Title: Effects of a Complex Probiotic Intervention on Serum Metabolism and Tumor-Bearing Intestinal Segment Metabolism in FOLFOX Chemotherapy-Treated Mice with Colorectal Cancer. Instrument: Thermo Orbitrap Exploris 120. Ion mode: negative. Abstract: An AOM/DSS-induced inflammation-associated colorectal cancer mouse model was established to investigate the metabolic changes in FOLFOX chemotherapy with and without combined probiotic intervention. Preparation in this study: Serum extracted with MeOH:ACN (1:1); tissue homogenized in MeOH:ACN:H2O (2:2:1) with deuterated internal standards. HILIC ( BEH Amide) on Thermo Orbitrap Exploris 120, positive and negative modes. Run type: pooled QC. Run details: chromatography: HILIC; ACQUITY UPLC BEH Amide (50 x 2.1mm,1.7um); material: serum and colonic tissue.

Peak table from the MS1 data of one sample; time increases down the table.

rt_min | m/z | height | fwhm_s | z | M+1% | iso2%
3.33 | 483.043 | 6.7e5 | 5 | - | - | -
3.33 | 88.671 | 6.5e5 | 3 | - | - | -
3.33 | 118.557 | 6.1e5 | 3 | - | - | -
3.33 | 99.003 | 5.8e5 | 5 | - | - | -
3.33 | 401.040 | 5.8e5 | 5 | - | - | -
3.33 | 108.114 | 5.2e5 | 3 | - | - | -
3.33 | 76.224 | 4.2e5 | 4 | - | - | -
3.33 | 70.560 | 3.6e5 | 3 | - | - | -
3.33 | 337.235 | 3.2e5 | 7 | - | - | -
3.34 | 1038.487 | 1.8e6 | 5 | - | - | -
3.34 | 1125.386 | 8.1e5 | 4 | - | - | -
3.34 | 822.503 | 6.4e5 | 3 | - | - | -
3.36 | 997.487 | 2.0e6 | 5 | - | - | -
3.36 | 1131.971 | 2.0e6 | 5 | - | - | -
3.36 | 956.485 | 1.8e6 | 5 | - | - | -
3.36 | 72.999 | 1.6e6 | 7 | - | - | -
3.36 | 968.467 | 1.6e6 | 6 | - | - | -
3.36 | 673.025 | 1.2e6 | 7 | - | - | -
3.36 | 1132.472 | 1.1e6 | 3 | - | - | -
3.36 | 1050.469 | 1.1e6 | 5 | - | - | -
3.36 | 291.006 | 8.7e5 | 7 | - | - | -
3.36 | 942.994 | 8.7e5 | 7 | - | - | -
3.36 | 1173.473 | 8.6e5 | 5 | 2 | 104 | -
3.36 | 1103.450 | 8.4e5 | 3 | - | - | -
3.37 | 669.476 | 1.9e6 | 4 | - | - | -
3.37 | 635.988 | 1.9e6 | 4 | - | - | -
3.37 | 729.972 | 1.9e6 | 3 | - | - | -
3.37 | 886.463 | 1.8e6 | 3 | - | - | -
3.37 | 710.477 | 1.8e6 | 5 | 2 | 52 | -
3.37 | 1020.946 | 1.7e6 | 5 | - | - | -
3.37 | 927.465 | 1.5e6 | 6 | 2 | 124 | -
3.37 | 1114.930 | 1.5e6 | 4 | - | - | -
3.37 | 845.462 | 1.4e6 | 5 | 2 | 124 | -
3.37 | 628.475 | 1.4e6 | 4 | - | - | -
3.37 | 1143.951 | 1.3e6 | 3 | - | - | -
3.37 | 1061.948 | 1.2e6 | 3 | 2 | 91 | -
3.37 | 804.461 | 1.2e6 | 4 | - | - | -
3.37 | 1009.467 | 1.2e6 | 3 | 2 | 129 | -
3.37 | 676.990 | 1.1e6 | 4 | 2 | 49 | -
3.37 | 533.989 | 1.1e6 | 8 | - | - | -
3.37 | 1073.928 | 1.1e6 | 3 | - | - | -
3.37 | 1184.949 | 1.0e6 | 3 | - | - | -
3.37 | 939.444 | 9.2e5 | 3 | 2 | 62 | -
3.37 | 1021.451 | 9.2e5 | 2 | - | - | -
3.37 | 770.973 | 9.0e5 | 4 | - | - | -
3.37 | 763.460 | 8.1e5 | 5 | 2 | 102 | -
3.37 | 1144.454 | 7.6e5 | 3 | - | - | -
3.37 | 980.446 | 7.3e5 | 3 | - | - | -
3.37 | 730.474 | 6.5e5 | 3 | - | - | -
3.37 | 1048.959 | 5.6e5 | 3 | - | - | -
3.37 | 472.002 | 5.5e5 | 8 | - | - | -
3.37 | 417.035 | 4.8e5 | 7 | - | - | -
3.38 | 688.970 | 2.0e6 | 4 | - | - | -
3.38 | 647.970 | 1.8e6 | 4 | - | - | -
3.38 | 856.941 | 1.8e6 | 3 | - | - | -
3.38 | 897.942 | 1.5e6 | 3 | 2 | 59 | -
3.38 | 594.987 | 1.5e6 | 4 | 2 | 48 | -
3.38 | 950.924 | 1.4e6 | 3 | - | - | -
3.38 | 1032.927 | 1.3e6 | 3 | - | - | -
3.38 | 141.004 | 1.1e6 | 7 | - | - | -
3.38 | 966.956 | 1.1e6 | 4 | - | - | -
3.38 | 545.970 | 1.0e6 | 5 | 2 | 39 | -
3.38 | 741.952 | 1.0e6 | 3 | - | - | -
3.38 | 884.953 | 9.9e5 | 5 | - | - | -
3.38 | 553.985 | 9.3e5 | 4 | - | - | -
3.38 | 587.474 | 8.5e5 | 7 | 2 | 41 | -
3.38 | 722.458 | 8.3e5 | 3 | 2 | 52 | -
3.38 | 909.923 | 7.8e5 | 3 | - | - | -
3.38 | 636.491 | 7.0e5 | 7 | - | - | -
3.38 | 802.950 | 6.4e5 | 4 | - | - | -
3.38 | 816.441 | 4.4e5 | 3 | 2 | 59 | -
3.38 | 504.969 | 2.6e5 | 5 | - | - | -
3.38 | 917.939 | 2.5e5 | 3 | - | - | -
3.39 | 143.991 | 2.1e6 | 5 | - | - | -
3.39 | 532.981 | 1.9e6 | 7 | - | - | -
3.39 | 252.045 | 1.6e6 | 3 | - | - | -
3.39 | 606.968 | 1.2e6 | 4 | 2 | 40 | -
3.39 | 815.939 | 1.2e6 | 3 | 1 | 22 | -
3.39 | 868.922 | 1.0e6 | 4 | - | - | -
3.39 | 733.937 | 7.8e5 | 4 | - | - | -
3.39 | 565.967 | 7.4e5 | 5 | - | - | -
3.39 | 389.999 | 6.8e5 | 8 | - | - | -
3.39 | 857.442 | 6.2e5 | 3 | - | - | -
3.39 | 700.951 | 5.5e5 | 4 | - | - | -
3.39 | 689.473 | 5.2e5 | 3 | - | - | -
3.39 | 753.932 | 5.0e5 | 3 | - | - | -
3.39 | 794.934 | 4.9e5 | 2 | - | - | -
3.39 | 141.034 | 3.2e5 | 4 | - | - | -
3.39 | 1056.890 | 3.2e5 | 3 | - | - | -
3.39 | 640.455 | 2.7e5 | 3 | - | - | -
3.39 | 962.905 | 2.6e5 | 3 | - | - | -
3.39 | 221.066 | 2.3e5 | 14 | - | - | -
3.40 | 622.078 | 1.3e6 | 3 | - | - | -
3.40 | 639.954 | 1.0e6 | 5 | - | - | -
3.40 | 598.953 | 1.0e6 | 6 | 1 | 15 | -
3.40 | 604.017 | 8.6e5 | 5 | - | - | -
3.40 | 173.017 | 7.3e5 | 2 | - | - | -
3.40 | 456.044 | 6.3e5 | 3 | - | - | -
3.40 | 374.041 | 5.6e5 | 3 | - | - | -
3.40 | 681.456 | 5.1e5 | 4 | 2 | 101 | -
3.40 | 538.046 | 5.0e5 | 3 | - | - | -
3.40 | 119.016 | 4.6e5 | 3 | - | - | -
3.40 | 522.015 | 4.6e5 | 3 | - | - | -
3.40 | 720.948 | 4.3e5 | 5 | - | - | -
3.40 | 179.055 | 3.7e5 | 5 | - | - | -
3.40 | 618.949 | 3.6e5 | 5 | - | - | -
3.40 | 440.012 | 3.4e5 | 3 | - | - | -
3.40 | 179.037 | 1.9e5 | 2 | - | - | -
3.40 | 142.995 | 1.6e5 | 5 | - | - | -
3.41 | 646.039 | 1.7e6 | 3 | - | - | -
3.41 | 480.055 | 1.5e6 | 3 | - | - | -
3.41 | 398.052 | 1.3e6 | 2 | - | - | -
3.41 | 316.049 | 1.3e6 | 2 | - | - | -
3.41 | 234.046 | 1.2e6 | 3 | - | - | -
3.41 | 728.042 | 1.2e6 | 3 | - | - | -
3.41 | 564.037 | 1.1e6 | 3 | - | - | -
3.41 | 562.057 | 9.7e5 | 3 | - | - | -
3.41 | 152.043 | 8.9e5 | 3 | - | - | -
3.41 | 704.081 | 7.9e5 | 3 | - | - | -
3.41 | 810.045 | 6.5e5 | 3 | - | - | -
3.41 | 263.096 | 5.9e5 | 3 | - | - | -
3.41 | 668.021 | 5.9e5 | 2 | - | - | -
3.41 | 482.034 | 5.6e5 | 3 | - | - | -
3.41 | 101.024 | 4.3e5 | 10 | - | - | -
3.41 | 892.046 | 4.2e5 | 3 | - | - | -
3.41 | 557.951 | 3.0e5 | 6 | - | - | -
3.41 | 704.499 | 2.9e5 | 3 | - | - | -
3.41 | 116.071 | 2.7e5 | 10 | - | - | -
3.41 | 210.035 | 1.9e5 | 3 | - | - | -
3.41 | 400.031 | 1.8e5 | 3 | - | - | -
3.41 | 122.022 | 1.5e5 | 5 | - | - | -
3.42 | 141.010 | 1.7e6 | 3 | - | - | -
3.42 | 172.957 | 1.6e6 | 3 | - | - | -
3.42 | 786.919 | 4.9e5 | 5 | - | - | -
3.42 | 196.993 | 4.3e5 | 2 | - | - | -
3.42 | 182.031 | 3.6e5 | 3 | - | - | -
3.42 | 586.019 | 3.0e5 | 3 | - | - | -
3.42 | 651.934 | 3.0e5 | 3 | - | - | -
3.42 | 87.008 | 2.8e5 | 2 | - | - | -
3.42 | 671.931 | 2.4e5 | 3 | - | - | -
3.42 | 299.005 | 2.1e5 | 6 | - | - | -
3.42 | 94.980 | 2.1e5 | 5 | - | - | -
3.42 | 219.175 | 1.9e5 | 12 | - | - | -
3.42 | 129.019 | 1.4e5 | 3 | - | - | -
3.42 | 630.929 | 1.4e5 | 7 | - | - | -
3.42 | 283.028 | 9.5e4 | 6 | - | - | -
3.42 | 281.107 | 8.1e4 | 3 | - | - | -
3.43 | 450.978 | 1.4e6 | 7 | 1 | 12 | -
3.43 | 638.945 | 3.4e5 | 7 | - | - | -
3.43 | 704.917 | 3.1e5 | 7 | - | - | -
3.43 | 712.932 | 2.5e5 | 4 | - | - | -
3.43 | 191.019 | 2.4e5 | 3 | - | - | -
3.43 | 577.947 | 2.4e5 | 5 | - | - | -
3.43 | 745.918 | 2.0e5 | 5 | - | - | -
3.43 | 663.915 | 1.7e5 | 5 | - | - | -
3.43 | 744.909 | 1.2e5 | 5 | - | - | -
3.43 | 115.003 | 1.2e5 | 3 | - | - | -
3.43 | 536.946 | 1.1e5 | 6 | - | - | -
3.43 | 157.970 | 1.1e5 | 3 | - | - | -
3.43 | 119.035 | 1.1e5 | 4 | - | - | -
3.43 | 147.946 | 8.4e4 | 5 | - | - | -
3.43 | 98.024 | 7.6e4 | 5 | - | - | -
3.43 | 611.435 | 6.4e4 | 5 | - | - | -
3.44 | 368.975 | 9.3e5 | 7 | - | - | -
3.44 | 516.950 | 4.9e5 | 6 | 1 | 16 | -
3.44 | 116.928 | 2.9e5 | 6 | - | - | -
3.44 | 112.985 | 2.0e5 | 3 | - | - | -
3.44 | 130.087 | 1.9e5 | 13 | - | - | -
3.44 | 610.933 | 1.9e5 | 6 | - | - | -
3.44 | 123.902 | 1.8e5 | 9 | - | - | -
3.44 | 810.881 | 1.6e5 | 5 | - | - | -
3.44 | 728.878 | 1.4e5 | 6 | - | - | -
3.44 | 581.912 | 1.2e5 | 4 | - | - | -
3.44 | 757.899 | 1.2e5 | 5 | - | - | -
3.44 | 601.908 | 1.1e5 | 5 | - | - | -
3.44 | 724.914 | 1.0e5 | 5 | - | - | -
3.44 | 124.040 | 9.3e4 | 8 | - | - | -
3.44 | 695.893 | 9.1e4 | 6 | - | - | -
3.44 | 863.861 | 8.6e4 | 3 | - | - | -
3.44 | 548.927 | 8.3e4 | 3 | - | - | -
3.44 | 662.907 | 7.3e4 | 6 | - | - | -
3.44 | 187.108 | 7.2e4 | 3 | - | - | -
3.44 | 360.988 | 6.8e4 | 3 | - | - | -
3.44 | 652.436 | 6.1e4 | 3 | - | - | -
3.45 | 220.118 | 9.6e5 | 3 | - | - | -
3.45 | 286.973 | 6.2e5 | 7 | - | - | -
3.45 | 217.002 | 6.1e5 | 27 | - | - | -
3.45 | 146.082 | 4.0e5 | 3 | - | - | -
3.45 | 204.970 | 3.6e5 | 7 | - | - | -
3.45 | 434.947 | 3.5e5 | 6 | 1 | 13 | -
3.45 | 352.944 | 2.7e5 | 6 | - | - | -
3.45 | 253.216 | 2.2e5 | 27 | 1 | 20 | -
3.45 | 101.980 | 2.0e5 | 7 | - | - | -
3.45 | 556.942 | 1.9e5 | 5 | - | - | -
3.45 | 302.121 | 1.9e5 | 2 | - | - | -
3.45 | 183.027 | 1.8e5 | 2 | - | - | -
3.45 | 270.941 | 1.5e5 | 6 | - | - | -
3.45 | 540.911 | 1.3e5 | 5 | - | - | -
3.45 | 474.939 | 1.3e5 | 5 | - | - | -
3.45 | 569.932 | 1.3e5 | 7 | - | - | -
3.45 | 834.841 | 9.6e4 | 3 | - | - | -
3.45 | 182.988 | 9.2e4 | 8 | - | - | -
3.45 | 528.930 | 9.2e4 | 5 | - | - | -
3.45 | 589.929 | 8.8e4 | 5 | - | - | -
3.45 | 781.860 | 8.3e4 | 4 | - | - | -
3.45 | 654.891 | 7.7e4 | 5 | - | - | -
3.45 | 100.985 | 7.6e4 | 8 | - | - | -
3.45 | 580.903 | 6.5e4 | 4 | - | - | -
3.45 | 822.861 | 6.2e4 | 5 | - | - | -
3.45 | 1063.812 | 5.6e4 | 3 | - | - | -
3.45 | 875.843 | 5.5e4 | 6 | - | - | -
3.47 | 622.914 | 2.5e5 | 7 | - | - | -
3.47 | 392.937 | 1.1e5 | 5 | - | - | -
3.47 | 716.897 | 9.7e4 | 7 | - | - | -
3.47 | 646.875 | 8.0e4 | 6 | - | - | -
3.47 | 125.899 | 7.5e4 | 9 | - | - | -
3.47 | 234.975 | 7.3e4 | 11 | - | - | -
3.47 | 458.908 | 7.3e4 | 4 | - | - | -
3.47 | 164.977 | 6.7e4 | 5 | - | - | -
3.47 | 916.844 | 6.0e4 | 5 | - | - | -
3.47 | 904.864 | 5.3e4 | 4 | - | - | -
3.47 | 793.840 | 5.0e4 | 5 | - | - | -
3.47 | 789.876 | 4.9e4 | 4 | - | - | -
3.47 | 262.954 | 4.9e4 | 10 | - | - | -
3.47 | 707.873 | 4.8e4 | 6 | - | - | -
3.47 | 593.893 | 4.7e4 | 4 | - | - | -
3.47 | 376.905 | 4.4e4 | 5 | - | - | -
3.47 | 188.939 | 3.7e4 | 6 | - | - | -
3.47 | 686.867 | 3.2e4 | 4 | - | - | -
3.47 | 228.931 | 2.8e4 | 4 | - | - | -
3.48 | 201.025 | 3.7e5 | 16 | 1 | 11 | 12
3.48 | 769.879 | 1.0e5 | 6 | - | - | -
3.48 | 940.806 | 5.0e4 | 4 | - | - | -
3.48 | 613.890 | 4.6e4 | 5 | - | - | -
3.48 | 666.871 | 4.0e4 | 5 | - | - | -
3.48 | 293.113 | 3.8e4 | 5 | - | - | -
3.48 | 993.790 | 2.8e4 | 5 | - | - | -
3.48 | 811.878 | 2.7e4 | 6 | - | - | -
3.48 | 854.843 | 2.7e4 | 3 | - | - | -
3.49 | 131.034 | 1.2e5 | 6 | - | - | -
3.49 | 216.087 | 1.1e5 | 2 | - | - | -
3.49 | 171.065 | 7.7e4 | 3 | - | - | -
3.50 | 118.051 | 2.8e5 | 7 | - | - | -
3.50 | 112.040 | 3.6e4 | 9 | - | - | -
3.51 | 286.059 | 9.4e5 | 3 | - | - | -
3.51 | 239.076 | 4.2e5 | 3 | - | - | -
3.51 | 368.062 | 2.2e5 | 3 | - | - | -
3.52 | 99.006 | 8.9e5 | 2 | - | - | -
3.52 | 173.081 | 1.3e5 | 3 | - | - | -
3.52 | 173.092 | 1.2e5 | 4 | - | - | -
3.54 | 341.108 | 3.7e5 | 3 | - | - | -
3.54 | 404.103 | 1.3e5 | 2 | - | - | -
3.54 | 259.129 | 3.8e4 | 6 | - | - | -
3.54 | 127.051 | 3.5e4 | 3 | - | - | -
3.55 | 290.019 | 9.5e5 | 2 | - | - | -
3.55 | 312.001 | 4.3e5 | 2 | - | - | -
3.55 | 121.029 | 3.8e5 | 4 | 1 | 8 | -
3.55 | 249.996 | 3.3e5 | 4 | - | - | -
3.55 | 193.036 | 5.6e4 | 2 | - | - | -
3.58 | 194.905 | 3.4e5 | 18 | - | - | -
3.58 | 195.905 | 5.8e4 | 17 | - | - | -
3.58 | 614.929 | 3.6e4 | 11 | - | - | -
3.58 | 215.092 | 2.7e4 | 3 | - | - | -
3.59 | 217.119 | 8.9e4 | 3 | - | - | -
3.59 | 272.882 | 7.9e4 | 13 | - | - | -
3.59 | 162.939 | 3.1e4 | 15 | - | - | -
3.59 | 230.103 | 3.1e4 | 3 | - | - | -
3.60 | 224.023 | 3.8e5 | 3 | - | - | -
3.60 | 225.064 | 9.5e4 | 5 | - | - | -
3.60 | 548.955 | 4.7e4 | 14 | - | - | -
3.60 | 971.486 | 4.4e4 | 2 | 2 | 63 | -
3.60 | 970.477 | 3.0e4 | 4 | - | - | -
3.62 | 173.009 | 5.0e4 | 6 | - | - | -
3.62 | 466.953 | 3.3e4 | 14 | - | - | -
3.62 | 495.964 | 3.0e4 | 13 | - | - | -
3.63 | 108.093 | 6.2e4 | 3 | - | - | -
3.63 | 159.066 | 4.6e4 | 4 | - | - | -
3.63 | 313.930 | 3.8e4 | 15 | - | - | -
3.64 | 657.320 | 2.3e5 | 2 | - | - | -
3.66 | 203.028 | 2.6e5 | 17 | - | - | -
3.66 | 150.031 | 9.4e4 | 4 | - | - | -
3.66 | 683.022 | 5.6e4 | 6 | 1 | 22 | -
3.66 | 146.959 | 3.9e4 | 10 | - | - | -
3.67 | 579.037 | 8.0e4 | 6 | 1 | 23 | -
3.67 | 555.076 | 5.1e4 | 5 | - | - | -
3.67 | 601.019 | 4.7e4 | 6 | - | - | -
3.67 | 445.130 | 4.4e4 | 5 | - | - | -
3.67 | 165.005 | 3.9e4 | 4 | - | - | -
3.67 | 743.043 | 3.9e4 | 6 | - | - | -
3.67 | 187.061 | 3.7e4 | 4 | - | - | -
3.67 | 345.068 | 3.3e4 | 4 | - | - | -
3.68 | 235.953 | 9.0e4 | 15 | - | - | -
3.68 | 497.035 | 3.9e4 | 5 | - | - | -
3.68 | 371.041 | 3.6e4 | 5 | - | - | -
3.68 | 519.016 | 3.3e4 | 5 | - | - | -
3.68 | 259.118 | 3.1e4 | 4 | - | - | -
3.68 | 157.050 | 3.0e4 | 5 | - | - | -
3.68 | 217.108 | 2.7e4 | 7 | - | - | -
3.70 | 115.003 | 5.8e5 | 3 | - | - | -
3.70 | 495.055 | 9.9e4 | 6 | 1 | 17 | -
3.70 | 661.040 | 8.1e4 | 5 | 1 | 23 | -
3.70 | 577.058 | 6.3e4 | 5 | - | - | -
3.70 | 415.146 | 4.3e4 | 3 | - | - | -
3.70 | 747.088 | 4.2e4 | 5 | - | - | -
3.70 | 637.079 | 3.2e4 | 5 | 1 | 31 | -
3.70 | 429.026 | 2.8e4 | 5 | - | - | -
3.71 | 413.052 | 1.2e5 | 7 | 1 | 15 | -
3.71 | 473.073 | 1.0e5 | 6 | 1 | 12 | -
3.71 | 391.070 | 9.0e4 | 6 | 1 | 15 | -
3.71 | 477.118 | 6.5e4 | 4 | - | - | -
3.71 | 559.121 | 6.5e4 | 5 | - | - | -
3.71 | 267.072 | 6.3e4 | 3 | - | - | -
3.71 | 581.103 | 5.3e4 | 5 | 1 | 22 | -
3.71 | 309.067 | 5.1e4 | 10 | - | - | -
3.71 | 499.100 | 4.8e4 | 5 | - | - | -
3.71 | 189.076 | 4.6e4 | 6 | - | - | -
3.71 | 641.124 | 4.0e4 | 5 | - | - | -
3.71 | 663.105 | 3.6e4 | 5 | - | - | -
3.71 | 677.013 | 3.3e4 | 5 | - | - | -
3.71 | 417.097 | 3.2e4 | 5 | - | - | -
3.71 | 665.084 | 3.0e4 | 5 | - | - | -
3.71 | 511.029 | 2.8e4 | 5 | - | - | -
3.71 | 645.170 | 2.6e4 | 5 | - | - | -
3.72 | 249.046 | 1.2e5 | 6 | - | - | -
3.72 | 331.049 | 7.9e4 | 5 | - | - | -
3.72 | 395.115 | 5.2e4 | 4 | - | - | -
3.72 | 563.166 | 2.6e4 | 3 | - | - | -
3.73 | 127.051 | 3.1e5 | 3 | 1 | 9 | -
3.73 | 215.032 | 1.2e5 | 3 | - | - | -
3.73 | 487.176 | 5.8e4 | 6 | - | - | -
3.73 | 231.036 | 3.2e4 | 8 | - | - | -
3.73 | 246.013 | 2.9e4 | 9 | - | - | -
3.74 | 118.050 | 2.1e6 | 3 | 1 | 4 | -
3.74 | 161.045 | 9.9e5 | 13 | 1 | 7 | -
3.74 | 298.113 | 9.4e5 | 3 | 1 | 12 | -
3.74 | 284.098 | 8.9e5 | 3 | 1 | 9 | -
3.74 | 182.022 | 4.4e5 | 3 | - | - | -
3.74 | 135.029 | 3.7e5 | 4 | - | - | -
3.74 | 227.064 | 2.8e5 | 10 | - | - | -
3.74 | 128.035 | 2.5e5 | 3 | - | - | -
3.74 | 164.038 | 2.1e5 | 3 | - | - | -
3.74 | 480.122 | 1.6e5 | 3 | - | - | -
3.74 | 154.062 | 1.5e5 | 4 | - | - | -
3.74 | 146.059 | 1.5e5 | 3 | - | - | -
3.74 | 399.004 | 1.2e5 | 3 | - | - | -
3.74 | 165.040 | 1.0e5 | 4 | - | - | -
3.74 | 173.092 | 8.7e4 | 3 | - | - | -
3.74 | 566.170 | 8.5e4 | 3 | - | - | -
3.74 | 236.105 | 7.6e4 | 5 | - | - | -
3.74 | 115.040 | 7.3e4 | 3 | - | - | -
3.74 | 420.101 | 7.3e4 | 3 | - | - | -
3.74 | 317.001 | 7.0e4 | 3 | - | - | -
3.74 | 506.149 | 6.9e4 | 3 | - | - | -
3.74 | 200.032 | 6.7e4 | 3 | - | - | -
3.74 | 189.087 | 6.4e4 | 3 | - | - | -
3.74 | 586.086 | 6.0e4 | 3 | - | - | -
3.74 | 562.124 | 5.6e4 | 3 | - | - | -
3.74 | 202.071 | 5.6e4 | 4 | - | - | -
3.74 | 481.007 | 5.5e4 | 3 | - | - | -
3.74 | 294.178 | 5.5e4 | 6 | - | - | -
3.74 | 283.028 | 5.3e4 | 3 | - | - | -
3.74 | 203.103 | 5.2e4 | 3 | - | - | -
3.74 | 356.993 | 4.8e4 | 3 | - | - | -
3.74 | 504.082 | 4.7e4 | 3 | - | - | -
3.74 | 245.113 | 3.9e4 | 4 | - | - | -
3.74 | 648.172 | 3.3e4 | 3 | - | - | -
3.74 | 177.040 | 3.2e4 | 5 | - | - | -
3.74 | 567.055 | 3.0e4 | 3 | - | - | -
3.74 | 188.103 | 2.8e4 | 4 | - | - | -
3.74 | 229.043 | 2.8e4 | 8 | - | - | -
3.74 | 220.178 | 2.8e4 | 9 | - | - | -
3.74 | 203.988 | 2.7e4 | 4 | - | - | -
3.74 | 191.055 | 2.7e4 | 6 | - | - | -
3.74 | 403.048 | 2.7e4 | 3 | - | - | -
3.75 | 313.112 | 2.1e6 | 4 | 1 | 12 | 2
3.75 | 104.035 | 2.0e6 | 3 | 1 | 2 | -
3.75 | 89.024 | 1.5e6 | 3 | 1 | 3 | -
3.75 | 573.218 | 1.3e6 | 3 | - | - | -
3.75 | 171.006 | 1.2e6 | 3 | - | - | -
3.75 | 256.094 | 1.0e6 | 3 | 1 | 8 | -
3.75 | 318.095 | 9.7e5 | 3 | - | - | -
3.75 | 402.163 | 9.5e5 | 3 | 1 | 11 | -
3.75 | 73.029 | 9.4e5 | 2 | - | - | -
3.75 | 272.085 | 8.1e5 | 3 | 1 | 11 | -
3.75 | 428.108 | 7.4e5 | 3 | - | - | -
3.75 | 131.046 | 5.4e5 | 3 | - | - | -
3.75 | 253.008 | 4.7e5 | 3 | 1 | 9 | -
3.75 | 398.119 | 4.4e5 | 3 | 1 | 14 | -
3.75 | 101.024 | 4.1e5 | 4 | - | - | -
3.75 | 197.021 | 4.0e5 | 3 | - | - | -
3.75 | 286.101 | 3.9e5 | 3 | 1 | 14 | -
3.75 | 319.089 | 3.9e5 | 3 | - | - | -
3.75 | 103.040 | 3.6e5 | 4 | - | - | -
3.75 | 282.251 | 3.1e5 | 8 | - | - | -
3.75 | 595.200 | 2.9e5 | 3 | - | - | -
3.75 | 195.050 | 2.6e5 | 4 | - | - | -
3.75 | 374.121 | 2.6e5 | 2 | - | - | -
3.75 | 167.043 | 2.5e5 | 9 | - | - | -
3.75 | 187.108 | 2.4e5 | 3 | - | - | -
3.75 | 77.054 | 2.3e5 | 2 | - | - | -
